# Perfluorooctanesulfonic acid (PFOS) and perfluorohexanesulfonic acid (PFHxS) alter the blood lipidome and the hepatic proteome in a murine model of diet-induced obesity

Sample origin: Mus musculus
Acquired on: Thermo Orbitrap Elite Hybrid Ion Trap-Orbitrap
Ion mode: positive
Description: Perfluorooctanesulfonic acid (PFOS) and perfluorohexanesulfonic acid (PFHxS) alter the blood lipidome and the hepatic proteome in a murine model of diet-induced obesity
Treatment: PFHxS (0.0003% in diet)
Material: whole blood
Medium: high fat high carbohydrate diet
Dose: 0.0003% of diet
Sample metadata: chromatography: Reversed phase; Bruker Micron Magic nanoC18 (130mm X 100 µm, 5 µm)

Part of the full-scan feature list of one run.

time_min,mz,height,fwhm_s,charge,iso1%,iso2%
24.59,594.811,8.1e2,28,-,-,-
24.69,456.772,5.5e3,10,2,41,-
24.69,448.259,4.6e3,15,2,41,-
24.69,465.286,2.2e3,17,2,36,-
24.69,467.763,1.9e3,16,2,69,-
24.69,467.232,1.0e3,12,-,-,-
24.73,470.241,2.5e3,18,2,57,-
24.73,459.250,1.8e3,16,2,49,-
24.73,979.530,8.6e2,57,-,-,-
24.79,584.357,1.6e4,17,2,54,-
24.79,589.312,1.6e4,18,2,50,-
24.79,586.303,5.9e3,19,2,59,-
24.79,607.810,1.8e3,33,-,-,-
24.79,1001.573,1.2e3,57,1,59,-
24.79,632.848,9.7e2,33,-,-,-
24.86,615.822,3.5e3,33,2,57,-
24.86,626.813,2.3e3,32,2,73,-
24.86,624.837,1.5e3,37,-,-,-
24.86,957.547,1.4e3,63,-,-,-
24.86,594.290,9.9e2,19,2,47,-
24.88,430.888,8.9e3,11,1,7,76
24.88,452.870,2.4e3,19,-,-,-
24.88,454.867,1.5e3,11,-,-,-
24.88,436.775,1.3e3,14,-,-,-
24.91,607.309,3.5e3,33,-,-,-
24.91,635.326,1.7e3,41,-,-,-
24.91,638.305,8.0e2,39,-,-,-
24.94,624.335,3.0e3,30,-,-,-
24.94,618.299,1.5e3,23,2,52,-
24.94,634.796,9.6e2,30,-,-,-
24.94,544.118,7.8e2,11,-,-,-
24.97,640.281,1.3e3,33,2,66,-
25.03,478.785,4.7e3,10,2,45,-
25.03,470.272,4.1e3,10,2,49,-
25.03,489.776,2.6e3,13,2,41,-
25.03,487.299,2.1e3,13,2,47,-
25.03,413.077,2.0e3,35,-,-,-
25.03,481.263,2.0e3,16,-,-,-
25.03,637.803,1.2e3,43,-,-,-
25.03,656.809,1.0e3,32,-,-,-
25.03,1045.600,9.6e2,42,1,60,-
25.03,635.828,9.4e2,33,-,-,-
25.03,469.106,9.3e2,17,-,-,-
25.08,611.325,1.5e4,18,2,60,-
25.08,608.317,7.0e3,15,2,46,-
25.08,646.348,3.5e3,26,2,63,-
25.08,492.254,1.8e3,14,2,43,-
25.13,657.339,1.9e3,29,2,74,-
25.13,640.312,1.1e3,55,2,98,-
25.13,616.303,9.5e2,15,-,-,-
25.18,629.321,4.0e3,32,2,72,-
25.18,648.826,2.7e3,30,2,69,-
25.18,450.275,1.7e3,11,-,-,-
25.18,458.788,1.6e3,11,-,-,-
25.18,659.817,1.4e3,29,2,102,-
25.18,662.294,1.4e3,26,-,-,-
25.18,654.861,1.4e3,20,-,-,-
25.18,651.303,9.5e2,23,2,84,-
25.22,637.835,3.9e3,26,2,52,-
25.22,469.328,9.8e2,55,-,-,-
25.22,629.290,8.1e2,41,-,-,-
25.22,544.118,7.7e2,25,-,-,-
25.35,638.838,9.7e2,30,-,-,-
25.38,633.338,1.6e4,17,2,60,-
25.38,430.888,1.4e4,28,1,8,69
25.38,428.891,6.2e3,28,-,-,-
25.38,630.330,4.5e3,17,2,72,-
25.38,434.882,4.1e3,28,-,-,-
25.38,500.799,2.5e3,14,2,73,-
25.38,492.286,2.1e3,14,2,47,-
25.38,450.873,1.7e3,33,-,-,-
25.38,662.326,1.7e3,17,-,-,-
25.38,511.790,1.4e3,7,-,-,-
25.38,436.880,1.2e3,28,-,-,-
25.38,649.829,9.7e2,17,-,-,-
25.38,503.277,9.3e2,25,-,-,-
25.38,514.267,8.9e2,17,-,-,-
25.38,682.331,8.9e2,40,-,-,-
25.38,389.251,8.5e2,22,-,-,-
25.38,638.316,8.0e2,7,-,-,-
25.41,659.848,3.8e3,32,2,65,-
25.41,679.352,2.0e3,38,2,60,-
25.41,509.311,1.7e3,9,2,44,-
25.43,651.334,4.0e3,39,2,61,-
25.43,670.839,2.9e3,31,2,64,-
25.43,570.340,1.2e3,60,-,-,-
25.43,673.316,9.9e2,17,-,-,-
25.46,668.361,4.1e3,23,2,45,-
25.46,452.870,3.8e3,20,-,-,-
25.46,454.867,2.6e3,28,-,-,-
25.46,456.865,1.2e3,18,-,-,-
25.46,678.821,1.1e3,14,2,52,-
25.50,684.307,1.4e3,38,2,66,-
25.50,681.830,1.3e3,40,-,-,-
25.50,662.827,1.2e3,23,-,-,-
25.50,472.288,1.1e3,9,-,-,-
25.50,676.874,1.0e3,50,2,54,-
25.50,491.261,8.2e2,25,-,-,-
25.54,480.801,1.3e3,9,-,-,-
25.58,422.582,8.5e2,28,-,-,-
